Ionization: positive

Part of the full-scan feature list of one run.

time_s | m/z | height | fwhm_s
944 | 656.269 | 5.5e1 | 4
944 | 603.449 | 4.4e1 | 7
944 | 688.257 | 4.1e1 | 5
945 | 652.251 | 5.0e1 | 4
945 | 654.259 | 4.9e1 | 3
945 | 971.583 | 4.9e1 | 11
945 | 747.492 | 1.9e2 | 5
945 | 786.485 | 1.6e2 | 6
945 | 651.273 | 7.6e1 | 6
945 | 807.508 | 6.8e1 | 5
945 | 608.288 | 6.4e1 | 7
945 | 753.270 | 5.8e1 | 5
945 | 652.264 | 4.6e1 | 5
946 | 690.451 | 1.0e2 | 8
946 | 606.279 | 4.5e1 | 7
946 | 730.490 | 1.5e2 | 24
946 | 650.430 | 1.2e2 | 8
946 | 986.581 | 5.1e1 | 4
946 | 679.364 | 4.7e1 | 6
946 | 631.399 | 4.3e1 | 6
947 | 985.552 | 6.9e1 | 6
947 | 800.512 | 1.1e2 | 5
947 | 719.405 | 8.4e1 | 4
947 | 779.540 | 5.2e1 | 7
948 | 723.390 | 1.6e2 | 3
948 | 778.521 | 1.2e2 | 11
948 | 806.519 | 1.2e2 | 6
948 | 834.525 | 7.9e1 | 3
948 | 665.385 | 4.7e1 | 4
948 | 577.272 | 1.4e2 | 6
948 | 797.435 | 1.4e2 | 7
948 | 828.516 | 1.4e2 | 3
948 | 335.254 | 1.3e2 | 19
948 | 833.500 | 1.0e2 | 8
948 | 755.486 | 9.8e1 | 5
948 | 720.432 | 7.9e1 | 10
948 | 766.490 | 6.9e1 | 5
948 | 608.294 | 6.4e1 | 14
949 | 907.581 | 1.6e2 | 5
949 | 819.440 | 1.4e2 | 7
